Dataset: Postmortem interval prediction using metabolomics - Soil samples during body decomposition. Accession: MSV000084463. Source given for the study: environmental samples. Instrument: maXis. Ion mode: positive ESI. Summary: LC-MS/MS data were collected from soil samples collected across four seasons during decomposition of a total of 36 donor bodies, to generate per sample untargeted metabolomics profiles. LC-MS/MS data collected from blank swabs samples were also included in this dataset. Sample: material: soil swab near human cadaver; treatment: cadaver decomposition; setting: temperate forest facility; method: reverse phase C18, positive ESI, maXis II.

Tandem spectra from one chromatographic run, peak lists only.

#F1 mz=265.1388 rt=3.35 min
263.1147 (569), 249.1417 (592), 249.1140 (592), 249.0917 (871), 248.1485 (639), 207.1404 (999), 203.0732 (650), 190.0965 (592), 188.0628 (744), 181.1306 (720), 181.0719 (639), 175.0621 (604), 157.1622 (569), 153.0641 (964)

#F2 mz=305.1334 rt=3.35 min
305.1329 (999), 303.1227 (101), 269.1503 (37), 243.1412 (46), 201.1279 (55), 193.0646 (47), 192.0422 (46), 183.1029 (49), 182.1093 (41), 167.1134 (44), 165.0894 (37), 162.0510 (49), 145.0917 (41), 137.0603 (41)

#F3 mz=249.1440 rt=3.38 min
249.1420 (999), 233.0624 (36), 231.1373 (29), 231.0830 (67), 219.1364 (22), 219.0348 (39), 157.0756 (33), 151.0983 (27), 136.1148 (27)

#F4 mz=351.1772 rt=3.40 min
351.1816 (999), 349.1970 (185), 349.1571 (139), 349.0919 (39), 333.2087 (57), 333.1841 (48), 293.1343 (72), 277.1104 (51), 251.1324 (40), 236.0949 (50), 235.0887 (191), 211.1339 (38), 203.1448 (38), 177.0693 (47)

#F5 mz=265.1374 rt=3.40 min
265.1404 (999), 249.1523 (72), 249.1242 (40), 248.0408 (40), 219.0502 (48), 191.1514 (44), 177.1317 (45), 175.0609 (38), 151.0748 (39), 142.0685 (41), 127.1097 (37), 123.0381 (38), 111.0666 (44), 97.0970 (40)

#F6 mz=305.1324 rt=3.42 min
293.0319 (576), 289.1307 (999), 247.1769 (495), 245.1497 (522), 233.0351 (567), 232.0991 (621), 215.0957 (594), 195.1205 (693), 177.0886 (630), 163.0712 (486), 151.0822 (711), 149.0555 (576), 109.0658 (522), 93.0721 (504)

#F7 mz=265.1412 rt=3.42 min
265.1395 (999), 249.1522 (62), 249.1099 (92), 247.1385 (59), 235.0985 (61), 227.0665 (66), 191.0935 (55), 189.0959 (60), 179.1072 (52), 175.1152 (64), 169.0726 (68), 160.0807 (54), 152.0807 (71), 151.0598 (63)

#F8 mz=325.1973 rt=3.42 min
323.1867 (999), 309.2088 (164), 307.1808 (306), 291.1878 (261), 290.1922 (172), 289.1790 (274), 243.1288 (309), 181.1548 (178), 181.0554 (203), 163.0721 (206), 145.1024 (137), 121.0682 (137), 109.0627 (155), 95.0505 (158)

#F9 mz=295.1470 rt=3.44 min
295.1504 (999), 293.2119 (52), 293.1561 (110), 279.2352 (44), 279.1562 (95), 277.1776 (64), 257.0685 (42), 251.1851 (46), 187.0684 (49), 179.1424 (59), 153.0866 (52), 151.0713 (42), 125.1011 (44), 125.0590 (41)

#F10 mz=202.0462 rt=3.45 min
202.0441 (999), 191.0125 (193), 186.0140 (119), 184.1565 (182), 183.1429 (256), 179.0099 (137), 161.0747 (140), 157.1559 (207), 113.0821 (49), 111.9747 (228)

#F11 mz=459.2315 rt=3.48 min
457.2271 (86), 457.1720 (90), 457.1041 (80), 431.1737 (57), 409.3056 (54), 363.1854 (59), 351.2202 (59), 249.1458 (156), 249.1198 (55), 234.0740 (122), 233.0782 (999), 203.1168 (57), 155.0487 (58), 109.0681 (56)

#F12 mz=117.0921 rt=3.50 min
117.0904 (999), 117.0565 (272), 116.0696 (55)

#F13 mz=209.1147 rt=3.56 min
209.1126 (999), 199.0629 (104), 193.1279 (73), 193.0792 (87), 191.1342 (98), 182.1067 (78), 173.1309 (81), 151.1128 (70), 149.0617 (753), 144.0024 (125), 124.0874 (126), 109.0927 (102), 105.0313 (229), 85.0653 (74)

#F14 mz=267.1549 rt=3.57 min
267.1547 (999), 265.1458 (71), 249.1872 (60), 249.1492 (116), 249.1360 (129), 249.0421 (54), 248.1178 (93), 235.0202 (48), 227.1873 (43), 209.1149 (64), 169.0468 (67), 167.1061 (44), 151.0839 (56), 140.0741 (49)

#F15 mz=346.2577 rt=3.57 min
346.2562 (999), 311.1785 (194), 309.2061 (154), 263.1596 (121), 173.1158 (575), 172.0963 (125), 163.1167 (113), 163.0677 (190), 155.1103 (224), 137.0961 (132), 119.0850 (145), 113.0973 (376), 105.0264 (138), 95.0805 (130)

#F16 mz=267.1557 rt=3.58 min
267.1537 (999), 265.1357 (73), 251.1216 (58), 250.1287 (73), 249.1411 (69), 249.1046 (65), 233.0327 (71), 228.1078 (61), 218.0819 (80), 207.1457 (59), 193.0925 (58), 143.1077 (73), 123.0405 (74), 99.0354 (82)

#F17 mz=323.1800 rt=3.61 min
323.1821 (999), 321.1509 (245), 307.1887 (115), 307.1587 (81), 305.1760 (233), 288.1752 (92), 271.1248 (90), 229.1537 (93), 209.1171 (107), 150.0848 (118), 137.0985 (158), 127.1125 (109), 97.0538 (85), 95.0517 (92)

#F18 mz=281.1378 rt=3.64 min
279.1534 (770), 263.1496 (700), 262.1791 (479), 247.1273 (798), 239.1444 (388), 235.1344 (458), 211.0436 (423), 183.0939 (402), 151.0673 (423), 141.0571 (388), 123.0501 (395), 105.0305 (423), 95.0864 (999), 88.0413 (437)

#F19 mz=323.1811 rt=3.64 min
321.1674 (999), 321.1370 (896), 307.1116 (366), 306.1401 (296), 303.2256 (300), 287.1555 (582), 285.1591 (296), 277.1527 (408), 249.1474 (638), 220.0680 (361), 207.0674 (333), 193.0863 (310), 149.1003 (296), 95.0414 (342)

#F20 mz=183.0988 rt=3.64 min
183.0948 (999), 172.0780 (261), 165.0967 (578), 165.0733 (242), 159.9622 (294), 156.1256 (220), 153.0467 (45), 136.0873 (75), 125.0584 (97), 99.0339 (190), 97.9683 (149), 97.0105 (164), 95.0711 (123)

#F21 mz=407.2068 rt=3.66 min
407.2017 (999), 405.2273 (129), 405.1834 (261), 391.2464 (68), 389.2036 (94), 302.0832 (42), 297.1897 (43), 293.1204 (80), 251.1226 (396), 251.0705 (41), 249.1110 (62), 193.1105 (53), 149.0644 (43), 81.0322 (39)

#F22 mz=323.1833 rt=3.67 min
323.1834 (999), 321.1590 (307), 307.1879 (202), 307.1544 (196), 305.1570 (161), 299.0514 (140), 289.1745 (225), 287.1777 (173), 284.0464 (142), 283.0546 (152), 261.1025 (144), 243.1319 (146), 195.0987 (140), 107.0852 (142)

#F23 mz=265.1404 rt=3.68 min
265.1425 (999), 263.2206 (69), 263.1257 (50), 249.1501 (66), 207.1016 (63), 207.0418 (56), 192.0796 (58), 191.1060 (56), 174.1216 (55), 167.1121 (65), 147.0821 (62), 127.0321 (53), 123.0430 (65), 107.0865 (80)

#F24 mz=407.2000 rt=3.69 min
407.2000 (999), 405.1920 (487), 405.1278 (72), 391.2288 (84), 389.2354 (63), 389.1972 (63), 389.1681 (84), 293.1427 (84), 252.1348 (95), 251.1257 (86), 251.0963 (75), 233.1227 (73), 203.0872 (66), 193.0901 (67)

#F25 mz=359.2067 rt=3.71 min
357.1959 (176), 357.1310 (289), 341.1735 (252), 324.1906 (219), 323.2025 (216), 307.2025 (179), 275.0902 (189), 245.1337 (257), 241.1040 (259), 181.1076 (189), 177.0733 (184), 164.0768 (284), 163.0762 (999), 121.0461 (189)

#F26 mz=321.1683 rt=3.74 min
321.1668 (999), 319.2177 (99), 319.1852 (136), 319.1523 (231), 319.1044 (109), 319.0639 (113), 303.9876 (100), 303.0939 (88), 291.1212 (93), 229.0815 (109), 225.0964 (117), 97.0658 (93), 96.0576 (91), 93.0699 (88)

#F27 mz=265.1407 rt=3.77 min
265.1430 (999), 263.1764 (112), 249.0906 (106), 247.1230 (190), 225.0917 (132), 211.1494 (104), 209.1177 (114), 205.1196 (170), 186.0939 (121), 181.0049 (162), 172.0762 (140), 163.1004 (162), 109.1040 (104), 91.0530 (196)

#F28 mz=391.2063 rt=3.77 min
391.2091 (999), 389.2695 (51), 389.2341 (78), 389.1927 (229), 375.2264 (67), 373.1838 (109), 347.1674 (64), 251.1227 (130), 233.0831 (73), 189.0845 (58), 179.0564 (54), 123.0359 (54), 102.0534 (49), 99.0485 (51)

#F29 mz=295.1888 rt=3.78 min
295.1857 (999), 293.2206 (222), 293.1703 (246), 293.1398 (276), 277.1772 (435), 277.1403 (391), 276.1189 (205), 275.2027 (203), 215.0334 (257), 209.1171 (898), 183.1362 (244), 181.1088 (219), 127.1148 (290), 107.0887 (389)

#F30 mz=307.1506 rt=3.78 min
305.2268 (583), 305.1478 (999), 291.1830 (781), 289.1194 (593), 273.1744 (742), 267.0977 (583), 249.1288 (593), 217.1593 (811), 193.1577 (771), 193.0822 (564), 192.1436 (633), 161.0938 (692), 129.0933 (742), 105.0508 (702)

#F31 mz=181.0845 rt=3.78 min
177.9783 (333), 169.0128 (483), 165.0914 (433), 165.0721 (375), 163.0742 (583), 149.0632 (425), 141.0511 (599), 140.9454 (425), 136.0702 (541), 135.1214 (375), 133.0591 (666), 124.0435 (325), 105.0413 (449), 99.0407 (999)

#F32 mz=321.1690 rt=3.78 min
321.1670 (999), 319.2238 (46), 319.1886 (62), 319.1514 (214), 257.1719 (54), 249.1275 (33), 248.1026 (34), 247.1542 (42), 231.0671 (33), 219.0980 (42), 212.1135 (34), 203.1113 (51), 123.1214 (49), 95.0852 (40)

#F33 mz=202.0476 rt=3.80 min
202.0468 (999), 185.1068 (240), 183.1013 (199), 179.0187 (148), 178.9974 (113), 167.1049 (135), 143.1064 (65), 141.0892 (108), 119.0839 (172)

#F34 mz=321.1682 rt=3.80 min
321.1683 (999), 319.1852 (59), 319.1530 (209), 261.1255 (60), 259.1315 (70), 257.0609 (52), 249.1480 (49), 211.1242 (52), 203.0662 (119), 153.0592 (49), 148.0681 (49), 139.0343 (51), 131.0685 (48), 98.9693 (51)

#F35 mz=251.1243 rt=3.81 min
251.1237 (999), 247.0973 (79), 238.9992 (62), 235.1525 (91), 224.0722 (94), 217.1589 (107), 197.1165 (62), 191.0695 (86), 169.0590 (97), 155.0858 (131), 154.0865 (112), 153.0809 (68), 123.0717 (70), 113.0862 (70)

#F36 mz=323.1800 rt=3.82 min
323.1846 (684), 321.1692 (999), 321.1349 (331), 307.1467 (134), 305.1810 (126), 289.1829 (128), 287.0846 (128), 261.1119 (155), 245.0917 (193), 207.1205 (130), 201.1165 (130), 178.0927 (144), 161.0984 (148), 95.0815 (124)

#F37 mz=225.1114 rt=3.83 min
225.1112 (999), 209.1427 (153), 207.1659 (115), 207.1238 (223), 207.0639 (118), 206.1268 (161), 189.1342 (196), 185.0945 (150), 169.0600 (134), 165.0762 (132), 132.0829 (140), 112.9968 (175), 109.0624 (169), 97.0675 (129)

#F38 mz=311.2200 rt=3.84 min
309.1705 (225), 295.1940 (999), 295.1332 (250), 293.2077 (763), 293.1696 (489), 292.1656 (236), 275.1882 (334), 275.1555 (421), 251.1344 (223), 193.1641 (312), 155.1085 (280), 133.1015 (242), 125.0843 (383), 99.0775 (252)

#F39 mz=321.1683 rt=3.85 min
321.1685 (999), 319.1852 (206), 319.1608 (219), 319.1393 (122), 319.1046 (142), 305.1708 (150), 305.0817 (100), 266.1128 (149), 239.0366 (122), 222.0913 (119), 213.0092 (145), 173.1041 (170), 167.0595 (100), 105.0261 (143)

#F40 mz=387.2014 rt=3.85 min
387.2028 (999), 385.2211 (308), 385.1977 (390), 350.1701 (256), 343.1333 (277), 335.2097 (198), 281.0691 (192), 280.0649 (185), 263.0656 (177), 221.1151 (177), 216.1514 (174), 191.0746 (208), 167.1161 (171), 123.0449 (174)

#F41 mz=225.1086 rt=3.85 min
225.1110 (999), 223.0906 (81), 209.0876 (92), 207.1418 (188), 165.1180 (126), 164.1128 (87), 151.1087 (165), 143.1081 (73), 143.0830 (97), 137.0903 (107), 127.1079 (153), 127.0794 (80), 123.0883 (110), 81.0303 (81)

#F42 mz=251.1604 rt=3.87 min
251.1581 (999), 245.1041 (106), 233.0828 (101), 204.1815 (77), 193.0575 (84), 191.1358 (92), 191.1048 (84), 169.0874 (102), 167.0966 (126), 155.0608 (164), 154.0050 (97), 149.0866 (111), 123.0782 (101), 95.0868 (83)

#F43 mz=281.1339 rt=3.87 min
265.2511 (999), 263.1715 (588), 263.1396 (568), 218.1427 (490), 193.1386 (500), 192.0733 (490), 183.1422 (597), 165.1270 (490), 158.1127 (509), 135.1052 (519), 109.0969 (823), 105.0188 (666), 96.0898 (470), 95.0869 (696)

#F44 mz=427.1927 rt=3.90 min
427.1970 (999), 425.2625 (209), 425.2104 (585), 425.1295 (67), 410.2706 (65), 409.2246 (61), 363.2069 (58), 351.2112 (77), 263.0867 (61), 259.0835 (58), 223.1322 (71), 221.1068 (73), 211.0957 (61), 181.0916 (102)

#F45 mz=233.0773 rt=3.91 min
233.0774 (999), 227.9662 (18), 216.1067 (19), 215.1335 (17), 215.0265 (17), 202.1026 (18), 197.1457 (19), 189.0232 (16), 187.1354 (28), 185.0200 (18), 163.0719 (16), 145.0801 (20), 96.0803 (24), 94.0269 (20)

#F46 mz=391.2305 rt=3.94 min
389.1980 (156), 374.2219 (189), 373.2244 (999), 355.1920 (238), 246.1444 (109), 245.1389 (214), 233.0833 (92), 231.1175 (136), 227.1194 (83), 217.1467 (150), 213.1031 (91), 203.1120 (150), 189.1131 (82), 171.0987 (89)

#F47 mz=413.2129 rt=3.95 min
413.2155 (999), 411.2387 (248), 411.2033 (178), 411.1538 (370), 379.2039 (168), 379.1666 (117), 367.1656 (159), 351.1446 (210), 233.1244 (140), 209.1321 (108), 155.0717 (166), 153.0753 (108), 151.0525 (104), 99.0449 (130)

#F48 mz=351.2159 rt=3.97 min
351.2130 (999), 349.2669 (52), 349.1951 (455), 349.1494 (139), 333.2029 (56), 333.1688 (54), 333.1290 (62), 332.1895 (52), 331.1967 (74), 277.1614 (52), 235.0863 (60), 191.1042 (57), 189.1263 (55), 125.0974 (79)

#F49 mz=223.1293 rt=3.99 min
216.9784 (749), 212.0130 (578), 207.1399 (381), 205.1322 (447), 204.1093 (854), 195.0284 (670), 157.0851 (775), 125.0930 (657), 125.0657 (512), 99.0434 (999)

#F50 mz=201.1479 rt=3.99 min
201.1460 (999), 147.1179 (106), 136.1143 (133), 99.0721 (99), 98.9603 (93), 95.0908 (97), 81.0750 (149)

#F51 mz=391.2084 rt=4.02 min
391.2071 (999), 389.1980 (229), 375.2360 (67), 337.0874 (49), 307.1165 (45), 289.1356 (48), 261.0721 (43), 233.1203 (42), 217.0257 (57), 209.1505 (45), 171.1013 (54), 149.0247 (46), 107.0492 (46), 101.0627 (48)

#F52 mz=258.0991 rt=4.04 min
240.1313 (484), 221.1550 (799), 215.0251 (696), 197.0116 (478), 191.0633 (515), 185.0476 (442), 179.0046 (418), 164.0786 (678), 163.0786 (745), 160.9930 (406), 141.0420 (406), 106.0408 (406), 105.0309 (999), 85.9454 (436)

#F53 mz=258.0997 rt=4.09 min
241.1352 (296), 240.1256 (282), 239.1678 (213), 239.1242 (401), 215.0171 (398), 197.0807 (183), 191.0539 (153), 164.0768 (320), 163.0754 (999), 160.9758 (260), 123.0450 (141), 117.0910 (263), 106.0343 (158), 105.0344 (344)

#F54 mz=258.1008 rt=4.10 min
256.2752 (174), 240.1303 (609), 239.1292 (396), 215.0187 (999), 209.0660 (215), 197.0139 (775), 178.9925 (199), 164.0799 (738), 164.0453 (195), 163.0777 (953), 160.9894 (282), 118.0929 (190), 117.0899 (458), 105.0330 (525)

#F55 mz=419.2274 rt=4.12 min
417.2209 (161), 402.2202 (249), 401.2120 (999), 383.2057 (323), 261.1115 (178), 245.1311 (318), 231.1242 (306), 227.1269 (616), 213.1113 (628), 213.0803 (164), 189.1112 (129), 171.1003 (113), 157.0878 (131), 111.0785 (147)

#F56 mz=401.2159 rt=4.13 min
401.2104 (999), 399.2901 (258), 399.2095 (277), 399.1391 (341), 382.2611 (218), 291.1916 (341), 267.1656 (261), 233.0778 (246), 201.0937 (440), 159.0997 (218), 119.0856 (209), 111.0844 (240), 99.0435 (218), 97.0967 (332)

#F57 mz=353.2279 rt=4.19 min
353.2286 (999), 351.2578 (42), 351.2118 (241), 351.1758 (150), 351.1282 (26), 336.2344 (25), 277.1634 (21), 221.1329 (20), 211.0636 (21), 209.1183 (30), 200.1037 (21), 163.0300 (22), 135.1190 (20), 99.0442 (32)

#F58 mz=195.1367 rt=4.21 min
172.9820 (749), 135.1125 (999), 134.1051 (718), 133.0942 (577), 123.1178 (874)

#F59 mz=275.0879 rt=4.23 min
275.0890 (999), 243.0899 (128), 239.1626 (119), 233.1414 (170), 213.0524 (119), 184.0724 (126), 173.0944 (116), 153.0677 (130), 142.0954 (135), 141.0872 (349), 129.0687 (116), 118.0863 (126), 97.0632 (221), 95.0435 (193)

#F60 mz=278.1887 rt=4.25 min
278.1864 (999), 261.1484 (94), 245.0856 (73), 234.1168 (119), 233.1338 (161), 233.0540 (95), 221.1120 (88), 218.1125 (130), 189.1693 (75), 177.1283 (83), 175.0868 (81), 165.0242 (83), 147.0263 (92), 109.0852 (97)

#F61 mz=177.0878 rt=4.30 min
177.0890 (999), 176.1098 (127)

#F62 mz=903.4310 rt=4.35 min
903.4285 (101), 575.3074 (51), 473.2123 (99), 472.1963 (154), 471.1880 (999), 467.1866 (51), 455.2344 (148), 319.1102 (84), 301.0925 (130), 283.0851 (135), 245.0662 (59), 227.0609 (67), 211.1226 (83), 193.1239 (64)

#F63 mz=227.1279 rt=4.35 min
227.1249 (999), 212.0368 (92), 211.0928 (200), 210.1542 (120), 209.1529 (389), 208.1352 (94), 191.1181 (97), 171.0990 (168), 127.1165 (87), 123.1104 (129), 123.0735 (129), 109.0841 (140), 99.0392 (127), 95.0829 (131)

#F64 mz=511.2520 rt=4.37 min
511.2489 (999), 509.2650 (326), 508.2919 (82), 458.2235 (80), 383.1718 (93), 352.1929 (89), 351.2119 (158), 268.1053 (90), 267.1182 (152), 266.1404 (91), 261.1119 (84), 189.0866 (90), 121.1043 (82), 113.0652 (81)

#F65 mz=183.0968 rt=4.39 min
183.1002 (999), 165.0933 (383), 161.1123 (118), 159.9714 (94), 146.9532 (62), 143.0878 (99), 141.9542 (166)

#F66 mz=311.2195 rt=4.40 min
309.1982 (364), 309.1682 (206), 295.1922 (322), 293.2099 (999), 293.1566 (160), 291.1732 (178), 223.1717 (148), 214.1108 (152), 194.1253 (192), 177.1212 (194), 173.1226 (214), 167.1419 (176), 147.1149 (152), 105.0670 (146)

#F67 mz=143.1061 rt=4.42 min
143.1100 (999), 125.0960 (315), 125.0538 (85), 107.0870 (114), 107.0718 (89)

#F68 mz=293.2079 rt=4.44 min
293.2055 (999), 291.1489 (209), 276.1531 (220), 275.1990 (151), 259.1521 (129), 189.1082 (171), 183.0815 (146), 183.0539 (140), 165.0974 (129), 163.0826 (222), 151.1216 (200), 123.1156 (135), 115.0280 (133), 109.1050 (127)

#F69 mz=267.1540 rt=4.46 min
267.1521 (999), 250.1534 (111), 249.1168 (115), 249.0454 (121), 233.0766 (119), 231.0945 (149), 221.0863 (107), 195.1293 (121), 191.1059 (107), 165.1250 (107), 122.9850 (121), 96.0497 (168), 95.0856 (219), 95.0540 (109)

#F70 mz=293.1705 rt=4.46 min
291.1841 (504), 259.1791 (613), 256.1807 (630), 249.2062 (697), 235.1047 (537), 227.0195 (554), 215.0184 (596), 189.0801 (504), 183.0992 (705), 183.0337 (563), 155.1028 (495), 153.0881 (571), 107.0858 (504), 99.0807 (999)

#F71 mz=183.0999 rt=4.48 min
165.0872 (370), 160.9782 (335), 159.9297 (377), 156.1413 (175), 155.0752 (370), 126.9512 (231), 123.1182 (342), 115.0737 (349), 111.0652 (251), 109.0590 (356), 97.9695 (999), 85.0671 (356)

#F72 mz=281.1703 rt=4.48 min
281.1718 (999), 265.2553 (107), 263.2387 (80), 263.1604 (85), 263.1164 (57), 247.1767 (58), 239.1772 (92), 219.1288 (57), 194.0800 (57), 193.1577 (65), 163.0641 (82), 139.1168 (73), 110.9943 (56), 85.0543 (61)

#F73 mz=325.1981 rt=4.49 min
325.1996 (999), 323.1744 (313), 307.1562 (435), 291.1987 (463), 291.1530 (265), 289.1728 (247), 273.1499 (240), 265.1278 (268), 263.2060 (254), 247.2361 (251), 167.1085 (380), 165.1116 (240), 107.0824 (418), 105.0670 (233)

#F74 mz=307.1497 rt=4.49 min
307.1541 (999), 305.1737 (368), 305.1384 (387), 291.1834 (237), 289.1780 (279), 289.1537 (179), 287.1528 (184), 273.1932 (150), 205.1434 (145), 185.1418 (173), 143.1080 (197), 109.0468 (158), 107.0514 (181), 99.0416 (160)

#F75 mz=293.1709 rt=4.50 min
293.1752 (999), 291.1876 (294), 284.1172 (164), 277.1908 (193), 275.2095 (159), 275.1672 (405), 266.2039 (207), 235.1217 (239), 223.1028 (196), 183.1065 (170), 165.0907 (241), 123.0992 (167), 111.0465 (164), 93.0658 (164)

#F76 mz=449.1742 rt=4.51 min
449.1780 (999), 447.3289 (85), 447.2338 (281), 447.1765 (142), 430.2567 (88), 429.2382 (229), 307.1495 (95), 259.1558 (193), 245.1376 (76), 241.1437 (135), 233.0692 (82), 227.1281 (188), 203.1271 (85), 189.1106 (102)

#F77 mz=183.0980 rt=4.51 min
183.0982 (999), 165.0913 (185), 159.9721 (107), 156.1487 (37), 156.1165 (118), 141.9418 (122), 131.9731 (102), 115.9786 (81), 95.0471 (133)

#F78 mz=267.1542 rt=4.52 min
267.1573 (999), 265.0211 (63), 249.1926 (171), 249.1520 (78), 249.1129 (96), 238.1765 (86), 231.1630 (65), 222.2039 (68), 183.0995 (87), 179.1133 (60), 167.1318 (70), 139.0503 (63), 137.1315 (61), 125.0872 (68)

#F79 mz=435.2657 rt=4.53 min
435.2636 (999), 433.2807 (102), 433.2289 (256), 418.2757 (59), 415.2255 (100), 335.1634 (70), 279.1342 (57), 249.1472 (61), 249.1077 (67), 246.1398 (68), 245.1396 (73), 211.0955 (82), 209.1513 (68), 167.0116 (60)

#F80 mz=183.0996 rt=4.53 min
183.0959 (999), 166.0910 (80), 165.0835 (92), 159.9761 (68), 159.9472 (89), 139.0852 (110), 123.1223 (85), 91.0505 (66)

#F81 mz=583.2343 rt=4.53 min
583.2354 (999), 581.3699 (107), 581.2816 (235), 581.1998 (100), 580.2935 (110), 523.2280 (90), 463.1900 (237), 343.1733 (94), 337.1116 (153), 268.1607 (180), 267.1555 (156), 267.1180 (224), 261.0960 (101), 227.1334 (127)

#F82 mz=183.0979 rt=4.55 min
183.0981 (999), 179.1123 (79), 167.1402 (82), 167.1085 (151), 167.0244 (51), 165.1643 (111), 159.9619 (112), 159.0430 (88), 155.1399 (183), 121.0990 (68)

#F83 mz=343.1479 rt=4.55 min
341.1917 (46), 327.1570 (31), 325.1596 (42), 295.2248 (45), 277.2157 (54), 271.0815 (33), 225.1041 (46), 190.1137 (33), 179.0872 (30), 175.1203 (31), 164.0780 (109), 163.0736 (999), 127.0700 (34), 105.0337 (141)

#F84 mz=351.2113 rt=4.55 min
351.2061 (892), 349.1988 (999), 315.2352 (110), 315.2013 (91), 291.1631 (105), 236.1165 (122), 219.0859 (89), 194.0772 (132), 188.0338 (95), 183.1389 (93), 179.0680 (100), 169.1115 (93), 123.0389 (88), 83.0750 (124)

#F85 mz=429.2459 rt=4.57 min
429.2473 (999), 427.2466 (223), 427.1490 (215), 413.2724 (321), 413.2449 (278), 395.2333 (218), 249.1464 (202), 247.1147 (374), 227.1407 (215), 169.1225 (255), 167.1138 (301), 163.0769 (288), 155.0011 (220), 123.0773 (326)

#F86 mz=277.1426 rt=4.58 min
263.0714 (913), 259.1158 (656), 223.1652 (756), 220.0759 (999), 218.8812 (713), 203.0265 (642), 199.1411 (756), 179.0014 (785), 178.1213 (942), 147.0717 (699), 117.0966 (856), 110.0978 (899), 109.0664 (671), 91.0533 (885)

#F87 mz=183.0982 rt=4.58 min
183.0995 (999), 165.0927 (120), 164.0003 (127), 160.1458 (47), 159.9748 (80), 159.9494 (158), 159.9258 (99), 139.1165 (80), 137.1344 (111), 99.0389 (122)

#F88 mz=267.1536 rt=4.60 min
267.1563 (999), 251.2339 (78), 251.2035 (107), 251.1612 (78), 249.1905 (119), 249.1546 (97), 243.0601 (71), 231.1421 (70), 208.1413 (76), 204.1518 (78), 203.1835 (74), 199.0803 (88), 99.0443 (122), 95.0528 (94)

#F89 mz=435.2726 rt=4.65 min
435.2682 (999), 433.2580 (260), 433.2009 (184), 415.2317 (108), 383.2262 (56), 335.1809 (53), 247.1497 (71), 245.0691 (56), 231.1187 (57), 227.1284 (89), 221.1168 (70), 183.1108 (54), 179.1087 (58), 81.0721 (48)

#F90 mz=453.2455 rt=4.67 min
453.2433 (999), 451.2714 (225), 451.2394 (202), 435.2427 (53), 417.2262 (66), 367.1126 (61), 291.1541 (87), 265.1430 (80), 233.0735 (113), 232.1276 (51), 211.0682 (61), 209.1149 (59), 163.0724 (53), 154.9515 (51)

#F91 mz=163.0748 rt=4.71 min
163.0734 (999), 105.0350 (341)
